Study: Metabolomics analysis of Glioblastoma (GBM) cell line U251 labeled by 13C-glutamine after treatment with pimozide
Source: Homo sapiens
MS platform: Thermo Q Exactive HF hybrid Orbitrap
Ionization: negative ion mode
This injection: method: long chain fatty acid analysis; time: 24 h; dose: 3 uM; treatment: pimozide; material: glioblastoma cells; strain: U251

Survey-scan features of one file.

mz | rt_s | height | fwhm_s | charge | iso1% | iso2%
671.386 | 588 | 1.1e5 | 2 | 1 | 30 | -
657.371 | 588 | 1.0e5 | 2 | - | - | -
423.270 | 588 | 1.4e5 | 2 | 1 | 24 | -
557.274 | 588 | 2.1e5 | 3 | 1 | 32 | -
295.158 | 589 | 1.1e5 | 6 | - | - | -
478.294 | 589 | 2.2e5 | 3 | - | - | -
494.739 | 589 | 1.6e5 | 3 | 1 | 22 | -
745.399 | 589 | 1.8e5 | 3 | 1 | 41 | -
576.331 | 589 | 9.4e4 | 2 | - | - | -
579.167 | 589 | 1.6e5 | 2 | - | - | -
770.500 | 589 | 1.0e5 | 2 | - | - | -
634.335 | 589 | 1.0e5 | 2 | - | - | -
528.286 | 589 | 1.0e5 | 3 | - | - | -
551.031 | 589 | 9.0e4 | 1 | - | - | -
535.315 | 589 | 5.0e5 | 2 | 1 | 27 | -
669.199 | 589 | 4.4e5 | 4 | 1 | 39 | 14
610.246 | 589 | 3.7e5 | 3 | 1 | 36 | -
620.319 | 589 | 2.3e5 | 3 | - | - | -
606.303 | 589 | 1.2e5 | 3 | - | - | -
562.316 | 589 | 1.1e5 | 4 | - | - | -
582.342 | 589 | 1.5e5 | 3 | 1 | 24 | -
637.260 | 590 | 1.4e5 | 4 | - | - | -
338.206 | 590 | 1.9e5 | 4 | - | - | -
594.277 | 590 | 8.6e4 | 3 | - | - | -
651.277 | 590 | 1.7e5 | 4 | - | - | -
665.407 | 590 | 1.2e5 | 3 | - | - | -
399.251 | 590 | 4.6e5 | 3 | 1 | 25 | -
451.266 | 591 | 2.6e5 | 3 | - | - | -
291.161 | 591 | 1.4e5 | 27 | - | - | -
617.275 | 591 | 4.1e5 | 5 | 1 | 35 | -
716.420 | 591 | 1.1e5 | 2 | - | - | -
573.173 | 591 | 8.8e4 | 3 | - | - | -
281.176 | 591 | 1.2e5 | 4 | - | - | -
431.097 | 591 | 6.7e5 | 4 | 1 | 28 | -
572.170 | 591 | 3.7e5 | 4 | - | - | -
405.066 | 591 | 1.8e5 | 9 | - | - | -
217.854 | 591 | 9.3e4 | 3 | - | - | -
407.328 | 592 | 4.1e5 | 3 | 1 | 28 | -
438.264 | 592 | 1.5e5 | 2 | 1 | 17 | -
350.126 | 592 | 1.5e5 | 5 | - | - | -
335.209 | 592 | 9.5e4 | 3 | - | - | -
334.206 | 592 | 4.7e5 | 3 | - | - | -
523.263 | 592 | 1.1e5 | 2 | - | - | -
508.268 | 592 | 9.4e4 | 4 | - | - | -
339.182 | 593 | 2.5e5 | 5 | - | - | -
269.212 | 593 | 4.5e5 | 4 | - | - | -
342.265 | 593 | 1.7e5 | 34 | - | - | -
628.385 | 593 | 1.4e5 | 3 | - | - | -
237.150 | 593 | 5.3e5 | 4 | 1 | 16 | -
272.231 | 593 | 1.7e5 | 3 | 1 | 11 | -
283.191 | 593 | 1.7e5 | 4 | 1 | 13 | -
614.371 | 593 | 1.6e5 | 3 | 1 | 35 | -
412.282 | 593 | 1.6e5 | 3 | - | - | -
298.276 | 593 | 8.6e4 | 2 | - | - | -
351.181 | 593 | 8.8e4 | 5 | - | - | -
760.475 | 594 | 1.1e5 | 3 | - | - | -
578.310 | 594 | 9.4e4 | 2 | - | - | -
610.246 | 594 | 3.7e5 | 3 | 1 | 41 | -
478.294 | 594 | 2.0e5 | 3 | 1 | 30 | -
344.244 | 594 | 1.2e5 | 3 | - | - | -
564.294 | 594 | 1.1e5 | 3 | 1 | 42 | -
528.284 | 594 | 1.0e5 | 2 | - | - | -
620.320 | 594 | 2.5e5 | 3 | 1 | 39 | -
606.303 | 594 | 1.5e5 | 3 | - | - | -
634.335 | 594 | 1.2e5 | 3 | - | - | -
535.315 | 594 | 3.1e5 | 3 | 1 | 25 | -
396.312 | 594 | 1.8e5 | 3 | - | - | -
697.368 | 594 | 1.8e5 | 3 | 1 | 39 | -
662.469 | 594 | 1.4e5 | 3 | 1 | 36 | -
299.223 | 594 | 1.2e5 | 3 | - | - | -
456.333 | 594 | 5.4e5 | 3 | 1 | 30 | -
711.383 | 594 | 2.2e5 | 2 | 1 | 40 | 10
241.181 | 595 | 2.7e5 | 4 | 1 | 14 | -
413.264 | 595 | 1.3e5 | 3 | - | - | -
746.466 | 595 | 2.1e5 | 2 | 1 | 42 | -
541.333 | 595 | 5.6e5 | 3 | 1 | 25 | -
455.242 | 595 | 4.8e5 | 3 | - | - | -
608.318 | 595 | 1.1e5 | 3 | 1 | 21 | -
523.316 | 595 | 1.1e5 | 3 | - | - | -
457.248 | 595 | 9.4e4 | 3 | - | - | -
598.245 | 595 | 1.6e5 | 3 | - | - | -
408.259 | 596 | 2.2e5 | 3 | 1 | 32 | -
609.138 | 596 | 3.9e5 | 3 | 1 | 43 | 11
378.278 | 596 | 1.2e5 | 3 | - | - | -
456.245 | 596 | 1.1e5 | 3 | - | - | -
236.971 | 596 | 1.1e5 | 30 | - | - | -
317.073 | 596 | 9.1e4 | 3 | - | - | -
360.085 | 596 | 8.6e4 | 4 | - | - | -
385.307 | 596 | 1.1e5 | 3 | - | - | -
359.084 | 596 | 3.1e5 | 4 | - | - | -
270.206 | 597 | 1.1e5 | 5 | - | - | -
342.302 | 597 | 9.7e4 | 2 | - | - | -
669.200 | 597 | 1.7e5 | 3 | 1 | 41 | -
637.257 | 597 | 1.1e5 | 3 | 1 | 30 | -
651.278 | 598 | 1.4e5 | 3 | 1 | 35 | -
582.342 | 598 | 1.5e5 | 3 | 1 | 35 | -
476.279 | 599 | 3.7e5 | 3 | 1 | 26 | -
596.358 | 599 | 1.0e5 | 3 | - | - | -
381.229 | 599 | 1.0e5 | 4 | - | - | -
559.255 | 599 | 8.7e4 | 3 | - | - | -
278.148 | 599 | 5.2e5 | 5 | - | - | -
460.221 | 599 | 1.0e5 | 6 | - | - | -
355.195 | 599 | 1.6e5 | 3 | 1 | 21 | -
443.321 | 600 | 8.6e4 | 3 | - | - | -
279.163 | 600 | 1.1e5 | 4 | - | - | -
594.179 | 600 | 2.0e5 | 4 | - | - | -
395.328 | 600 | 9.6e4 | 2 | - | - | -
516.234 | 601 | 3.7e5 | 4 | 1 | 27 | -
555.309 | 601 | 8.6e4 | 4 | - | - | -
285.207 | 601 | 1.4e5 | 4 | - | - | -
518.253 | 601 | 8.7e4 | 8 | - | - | -
197.119 | 601 | 1.5e5 | 4 | - | - | -
408.258 | 601 | 1.6e5 | 3 | 1 | 33 | -
322.166 | 601 | 4.6e5 | 4 | - | - | -
335.187 | 601 | 1.0e5 | 14 | - | - | -
489.348 | 601 | 1.1e5 | 3 | - | - | -
597.306 | 602 | 5.4e5 | 3 | 1 | 31 | -
482.253 | 602 | 2.8e5 | 4 | 1 | 27 | -
538.353 | 602 | 9.3e4 | 3 | - | - | -
524.337 | 602 | 1.6e5 | 3 | 1 | 33 | -
637.260 | 603 | 9.1e4 | 4 | - | - | -
450.263 | 603 | 2.0e5 | 3 | 1 | 23 | -
490.329 | 603 | 9.9e4 | 3 | 1 | 39 | -
476.315 | 603 | 1.4e5 | 3 | 1 | 31 | -
374.140 | 603 | 1.3e5 | 4 | - | - | -
431.329 | 604 | 4.9e5 | 3 | 1 | 29 | -
253.181 | 604 | 3.3e5 | 4 | 1 | 19 | -
523.313 | 604 | 3.8e5 | 3 | 1 | 29 | -
509.298 | 604 | 3.8e5 | 3 | 1 | 29 | 8
385.272 | 604 | 2.6e5 | 3 | 1 | 22 | -
557.274 | 604 | 1.3e5 | 3 | - | - | -
617.274 | 604 | 9.5e4 | 4 | 1 | 33 | -
269.177 | 604 | 8.7e4 | 4 | - | - | -
202.987 | 604 | 8.6e4 | 28 | - | - | -
283.192 | 604 | 1.9e5 | 5 | 1 | 17 | -
456.333 | 604 | 1.3e5 | 4 | - | - | -
265.181 | 604 | 8.6e4 | 3 | - | - | -
346.260 | 605 | 2.3e5 | 3 | 1 | 20 | -
332.245 | 605 | 1.8e5 | 3 | 1 | 20 | -
422.268 | 606 | 2.7e5 | 3 | 1 | 26 | -
542.346 | 606 | 9.5e4 | 3 | 1 | 31 | -
273.092 | 606 | 5.2e5 | 4 | 1 | 21 | -
553.368 | 606 | 1.2e5 | 2 | 1 | 38 | -
455.329 | 606 | 1.6e5 | 2 | - | - | -
270.216 | 606 | 1.2e5 | 5 | - | - | -
337.202 | 606 | 1.1e5 | 6 | - | - | -
625.135 | 606 | 4.0e5 | 3 | 1 | 42 | 13
567.381 | 606 | 1.7e5 | 3 | 1 | 29 | -
542.250 | 606 | 1.3e5 | 6 | 1 | 30 | -
610.246 | 606 | 1.2e5 | 3 | 1 | 38 | -
269.212 | 607 | 6.7e5 | 5 | - | - | -
197.155 | 607 | 2.6e5 | 6 | - | - | -
428.874 | 607 | 2.2e5 | 4 | - | - | -
474.880 | 607 | 1.9e5 | 4 | 1 | 17 | 85
430.871 | 607 | 1.8e5 | 4 | - | - | -
522.274 | 607 | 1.6e5 | 6 | - | - | -
229.181 | 607 | 1.5e5 | 4 | - | - | -
426.877 | 607 | 1.2e5 | 4 | - | - | -
339.218 | 607 | 1.2e5 | 8 | 1 | 23 | -
283.228 | 607 | 1.1e5 | 4 | - | - | -
472.883 | 607 | 9.9e4 | 4 | - | - | -
464.279 | 607 | 2.4e5 | 3 | 1 | 27 | -
434.268 | 607 | 1.7e5 | 4 | 1 | 25 | -
598.305 | 607 | 1.5e5 | 4 | 1 | 22 | -
582.342 | 608 | 1.2e5 | 5 | 1 | 31 | -
526.257 | 608 | 1.6e5 | 3 | 1 | 32 | -
555.293 | 609 | 1.1e5 | 3 | 1 | 35 | -
510.320 | 609 | 5.2e5 | 3 | 1 | 29 | -
524.336 | 609 | 4.2e5 | 3 | 1 | 28 | 7
600.204 | 609 | 2.9e5 | 3 | 1 | 37 | 12
582.283 | 609 | 1.9e5 | 3 | 1 | 36 | -
568.267 | 609 | 2.4e5 | 3 | - | - | -
597.300 | 609 | 5.5e5 | 5 | - | - | -
447.300 | 610 | 3.8e5 | 2 | 1 | 25 | -
677.294 | 610 | 1.3e5 | 3 | 1 | 40 | -
579.168 | 610 | 9.1e4 | 3 | - | - | -
695.217 | 610 | 1.5e5 | 3 | - | - | -
354.265 | 610 | 1.4e5 | 18 | - | - | -
341.247 | 610 | 8.8e4 | 3 | - | - | -
257.213 | 610 | 1.3e5 | 3 | - | - | -
663.276 | 610 | 1.1e5 | 3 | 1 | 43 | -
390.171 | 610 | 1.4e5 | 5 | 1 | 26 | -
340.250 | 610 | 1.3e5 | 20 | - | - | -
275.168 | 611 | 1.7e5 | 3 | - | - | -
553.332 | 611 | 2.9e5 | 3 | - | - | -
255.197 | 611 | 2.1e5 | 22 | - | - | -
566.347 | 611 | 6.4e5 | 3 | 1 | 31 | -
606.282 | 611 | 1.1e5 | 2 | - | - | -
283.155 | 611 | 9.5e4 | 8 | - | - | -
323.169 | 611 | 2.5e5 | 13 | - | - | -
453.229 | 611 | 1.4e5 | 4 | 1 | 30 | -
388.156 | 611 | 1.1e5 | 3 | - | - | -
407.302 | 611 | 1.1e5 | 2 | - | - | -
624.205 | 612 | 1.5e5 | 3 | 1 | 41 | -
467.243 | 612 | 1.2e5 | 4 | 1 | 32 | -
607.285 | 612 | 1.1e5 | 3 | 1 | 32 | -
637.302 | 612 | 8.8e4 | 3 | - | - | -
592.269 | 612 | 1.2e5 | 3 | - | - | -
590.338 | 612 | 2.2e5 | 3 | 1 | 19 | -
604.353 | 612 | 1.8e5 | 3 | - | - | -
390.323 | 612 | 1.2e5 | 3 | - | - | -
397.078 | 612 | 2.2e5 | 5 | 1 | 33 | -
660.262 | 612 | 1.9e5 | 3 | 1 | 39 | -
670.335 | 612 | 1.4e5 | 2 | - | - | -
585.329 | 612 | 1.2e5 | 3 | - | - | -
404.339 | 612 | 9.6e4 | 2 | - | - | -
468.275 | 612 | 1.5e5 | 3 | 1 | 24 | -
365.141 | 613 | 2.6e5 | 5 | 1 | 24 | -
283.192 | 613 | 1.5e5 | 4 | - | - | -
379.157 | 613 | 2.0e5 | 9 | 1 | 21 | -
478.257 | 613 | 1.3e5 | 2 | - | - | -
524.334 | 614 | 1.9e5 | 3 | 1 | 29 | -
376.271 | 614 | 9.0e4 | 3 | - | - | -
295.155 | 614 | 1.6e5 | 6 | - | - | -
522.319 | 614 | 9.9e4 | 4 | 1 | 29 | -
229.181 | 614 | 9.0e4 | 4 | - | - | -
257.176 | 614 | 1.0e5 | 4 | - | - | -
626.348 | 615 | 7.2e5 | 3 | 1 | 37 | 9
485.272 | 615 | 1.3e5 | 3 | 1 | 29 | -
529.258 | 615 | 1.2e5 | 3 | - | - | -
505.258 | 615 | 1.8e5 | 3 | 1 | 35 | -
350.216 | 615 | 1.4e5 | 9 | - | - | -
434.268 | 615 | 1.2e5 | 7 | - | - | -
530.252 | 615 | 1.2e5 | 3 | - | - | -
568.372 | 615 | 1.0e5 | 3 | 1 | 39 | -
526.351 | 615 | 9.9e4 | 3 | 1 | 30 | -
512.335 | 616 | 1.4e5 | 3 | 1 | 31 | -
554.346 | 616 | 1.3e5 | 3 | 1 | 35 | -
475.343 | 616 | 1.1e5 | 6 | 1 | 30 | -
313.164 | 616 | 2.0e5 | 6 | 1 | 21 | -
540.331 | 616 | 1.8e5 | 2 | 1 | 28 | -
345.187 | 616 | 1.8e5 | 4 | 1 | 26 | -
411.094 | 616 | 9.5e4 | 5 | 1 | 33 | -
566.311 | 616 | 2.0e5 | 2 | 1 | 34 | 9
580.322 | 616 | 1.5e5 | 2 | 1 | 39 | -
496.412 | 616 | 1.2e5 | 3 | 1 | 33 | -
348.222 | 616 | 2.8e5 | 5 | 1 | 21 | -
325.239 | 617 | 1.6e5 | 5 | - | - | -
501.211 | 617 | 2.3e5 | 3 | - | - | -
571.287 | 618 | 3.0e5 | 3 | 1 | 28 | -
496.268 | 618 | 9.5e4 | 4 | - | - | -
389.179 | 618 | 9.4e4 | 4 | - | - | -
683.217 | 618 | 8.9e4 | 2 | 1 | 49 | -
299.202 | 618 | 1.3e5 | 3 | 1 | 26 | -
360.157 | 618 | 9.4e4 | 3 | - | - | -
267.159 | 618 | 1.2e5 | 4 | - | - | -
314.082 | 618 | 1.2e5 | 4 | - | - | -
449.284 | 618 | 1.1e5 | 3 | - | - | -
591.254 | 618 | 9.7e4 | 3 | - | - | -
617.275 | 619 | 2.3e5 | 4 | - | - | -
636.259 | 619 | 1.1e5 | 5 | - | - | -
583.043 | 619 | 9.9e4 | 32 | - | - | -
554.306 | 619 | 8.7e4 | 2 | - | - | -
404.211 | 619 | 3.2e5 | 3 | 1 | 28 | -
623.300 | 619 | 8.8e4 | 3 | - | - | -
701.294 | 619 | 5.2e5 | 4 | 1 | 38 | -
241.072 | 619 | 1.7e5 | 16 | - | - | -
668.194 | 619 | 1.3e5 | 3 | 1 | 41 | -
404.151 | 619 | 9.3e4 | 4 | - | - | -
197.155 | 619 | 6.1e5 | 3 | 1 | 14 | -
687.278 | 619 | 4.0e5 | 4 | 1 | 36 | 8
590.250 | 619 | 2.6e5 | 4 | - | - | -
587.012 | 619 | 1.1e5 | 43 | - | - | -
552.204 | 619 | 1.0e5 | 3 | - | - | -
555.004 | 619 | 8.6e4 | 23 | - | - | -
241.181 | 619 | 1.4e5 | 5 | - | - | -
618.280 | 620 | 1.2e5 | 4 | - | - | -
635.284 | 620 | 9.2e4 | 3 | - | - | -
467.333 | 620 | 2.1e5 | 3 | - | - | -
321.211 | 620 | 2.8e5 | 3 | 1 | 18 | -
496.339 | 620 | 2.3e5 | 3 | 1 | 35 | -
450.262 | 620 | 2.0e5 | 2 | 1 | 28 | -
558.283 | 620 | 9.2e4 | 3 | - | - | -
247.170 | 621 | 3.4e5 | 18 | - | - | -
367.176 | 621 | 8.7e4 | 3 | - | - | -
323.187 | 621 | 6.4e5 | 12 | 1 | 21 | -
422.268 | 621 | 3.9e5 | 3 | 1 | 27 | -
524.334 | 621 | 1.4e5 | 3 | 1 | 37 | -
549.327 | 621 | 3.8e5 | 3 | 1 | 29 | -
477.246 | 621 | 2.5e5 | 4 | - | - | -
580.358 | 621 | 1.6e5 | 4 | - | - | -
199.171 | 621 | 1.4e5 | 5 | - | - | -
510.320 | 621 | 1.4e5 | 6 | - | - | -
535.313 | 622 | 3.7e5 | 3 | 1 | 30 | -
561.331 | 622 | 8.9e4 | 6 | - | - | -
792.488 | 622 | 8.9e4 | 2 | - | - | -
636.350 | 622 | 2.9e5 | 4 | - | - | -
608.318 | 622 | 2.9e5 | 4 | 1 | 41 | -
623.341 | 622 | 1.8e5 | 4 | 1 | 29 | -
743.414 | 622 | 1.3e5 | 2 | - | - | -
585.362 | 622 | 1.1e5 | 4 | - | - | -
613.264 | 622 | 3.5e5 | 4 | - | - | -
532.302 | 622 | 1.0e5 | 3 | - | - | -
615.049 | 622 | 9.3e4 | 6 | - | - | -
558.360 | 623 | 8.7e4 | 3 | - | - | -
530.302 | 623 | 2.5e5 | 4 | - | - | -
505.258 | 623 | 3.0e5 | 3 | - | - | -
614.265 | 623 | 1.1e5 | 4 | - | - | -
743.915 | 623 | 1.1e5 | 2 | 2 | 55 | -
637.354 | 623 | 9.8e4 | 3 | - | - | -
495.746 | 623 | 3.0e5 | 3 | - | - | -
619.020 | 623 | 1.3e5 | 12 | - | - | -
557.319 | 623 | 1.0e5 | 4 | - | - | -
496.747 | 623 | 1.0e5 | 2 | - | - | -
622.338 | 624 | 5.0e5 | 4 | - | - | -
584.358 | 624 | 3.3e5 | 4 | - | - | -
443.349 | 624 | 2.0e5 | 3 | - | - | -
457.365 | 624 | 1.9e5 | 3 | - | - | -
522.110 | 624 | 8.9e4 | 3 | - | - | -
600.205 | 624 | 1.7e5 | 2 | - | - | -
448.248 | 624 | 9.6e4 | 6 | - | - | -
478.254 | 624 | 1.1e5 | 5 | - | - | -
582.284 | 624 | 2.8e5 | 3 | - | - | -
521.107 | 624 | 2.3e5 | 3 | - | - | -
451.246 | 624 | 1.9e5 | 4 | - | - | -
499.276 | 624 | 1.6e5 | 4 | - | - | -
464.279 | 625 | 4.8e5 | 3 | 1 | 27 | -
313.239 | 625 | 1.4e5 | 5 | - | - | -
583.289 | 625 | 3.3e5 | 3 | 1 | 25 | -
518.250 | 625 | 5.2e5 | 4 | - | - | -
624.206 | 625 | 1.5e5 | 3 | 1 | 43 | -
598.373 | 625 | 1.1e5 | 2 | - | - | -
606.282 | 625 | 1.0e5 | 2 | - | - | -
483.263 | 625 | 1.0e5 | 3 | - | - | -
596.196 | 625 | 3.2e5 | 4 | 1 | 44 | -
283.228 | 625 | 1.3e5 | 11 | - | - | -
339.184 | 625 | 9.9e4 | 3 | - | - | -
592.266 | 626 | 1.0e5 | 2 | - | - | -
404.211 | 626 | 2.2e5 | 4 | - | - | -
519.254 | 626 | 1.5e5 | 4 | - | - | -
670.334 | 626 | 1.6e5 | 2 | - | - | -
477.358 | 626 | 1.1e5 | 3 | - | - | -
660.263 | 627 | 2.2e5 | 2 | 1 | 46 | -
281.176 | 627 | 1.4e5 | 5 | - | - | -
656.319 | 627 | 9.6e4 | 2 | 1 | 24 | -
585.330 | 627 | 1.9e5 | 2 | 1 | 32 | -
469.256 | 627 | 1.1e5 | 5 | - | - | -
580.323 | 627 | 9.5e4 | 2 | 1 | 51 | -
246.150 | 627 | 3.5e5 | 3 | 1 | 18 | -
528.310 | 627 | 9.6e4 | 3 | - | - | -
637.302 | 627 | 8.6e4 | 3 | - | - | -
311.223 | 628 | 1.1e5 | 4 | - | - | -
624.260 | 628 | 1.1e5 | 3 | 1 | 50 | -
549.329 | 628 | 1.5e5 | 3 | 1 | 27 | -
518.320 | 628 | 9.9e4 | 2 | 1 | 36 | -
521.342 | 628 | 8.9e4 | 4 | - | - | -
535.362 | 628 | 9.7e4 | 4 | - | - | -
671.215 | 629 | 1.6e5 | 4 | - | - | -
653.294 | 629 | 1.1e5 | 4 | - | - | -
547.216 | 629 | 1.2e5 | 3 | 1 | 33 | -
639.277 | 629 | 1.1e5 | 4 | 1 | 31 | -
476.279 | 629 | 5.0e5 | 4 | 1 | 25 | -
474.199 | 629 | 1.4e5 | 3 | 1 | 33 | -
291.161 | 629 | 1.1e5 | 6 | - | - | -
596.403 | 629 | 5.1e5 | 2 | 1 | 31 | 7
529.258 | 630 | 1.3e5 | 4 | 1 | 32 | -
569.199 | 630 | 1.7e5 | 3 | - | - | -
619.146 | 630 | 1.3e5 | 3 | 1 | 42 | -
323.168 | 630 | 2.2e5 | 7 | - | - | -
542.252 | 631 | 1.1e5 | 9 | 1 | 26 | -
197.155 | 631 | 2.4e5 | 4 | 1 | 16 | -
505.258 | 631 | 2.2e5 | 4 | 1 | 29 | -
337.238 | 631 | 1.2e5 | 4 | 1 | 27 | -
299.223 | 631 | 2.7e5 | 3 | 1 | 19 | -
586.373 | 631 | 1.2e5 | 2 | - | - | -
437.313 | 631 | 1.0e5 | 3 | - | - | -
220.960 | 631 | 9.3e4 | 15 | - | - | -
423.298 | 631 | 9.3e4 | 3 | - | - | -
433.344 | 631 | 1.7e5 | 2 | 1 | 29 | -
510.282 | 632 | 3.7e5 | 5 | 1 | 28 | -
241.181 | 632 | 2.4e5 | 4 | - | - | -
248.165 | 632 | 1.9e5 | 4 | 1 | 19 | -
636.262 | 632 | 8.6e4 | 4 | 1 | 44 | -
731.317 | 632 | 1.3e5 | 3 | - | - | -
666.363 | 632 | 1.1e5 | 3 | - | - | -
713.399 | 632 | 6.9e5 | 3 | 1 | 36 | 10
699.383 | 632 | 5.4e5 | 3 | 1 | 39 | 12
565.335 | 632 | 5.1e5 | 4 | - | - | -
275.166 | 632 | 3.5e5 | 9 | 1 | 16 | -
314.216 | 632 | 1.5e5 | 11 | 1 | 28 | -
386.237 | 633 | 1.0e5 | 3 | - | - | -
600.388 | 633 | 1.2e5 | 4 | 1 | 33 | -
355.261 | 633 | 5.9e5 | 3 | 1 | 21 | 10
495.318 | 633 | 3.9e5 | 3 | 1 | 24 | 7
509.333 | 633 | 3.7e5 | 3 | 1 | 28 | -
730.315 | 633 | 2.7e5 | 3 | - | - | -
677.293 | 633 | 1.4e5 | 2 | 1 | 31 | -
693.385 | 633 | 1.2e5 | 3 | 1 | 35 | -
535.314 | 633 | 1.1e5 | 3 | 1 | 32 | -
663.275 | 633 | 1.1e5 | 6 | 1 | 34 | -
395.329 | 633 | 8.8e4 | 3 | - | - | -
279.164 | 633 | 6.4e5 | 5 | 1 | 15 | -
384.276 | 633 | 2.1e5 | 3 | 1 | 21 | -
370.260 | 634 | 2.9e5 | 3 | 1 | 22 | -
485.270 | 634 | 1.2e5 | 3 | - | - | -
455.186 | 634 | 1.2e5 | 3 | 1 | 43 | -
695.217 | 634 | 1.9e5 | 3 | 1 | 42 | -
617.276 | 634 | 6.0e5 | 3 | 1 | 37 | -
530.252 | 634 | 9.7e4 | 2 | - | - | -
268.200 | 634 | 9.3e4 | 3 | - | - | -
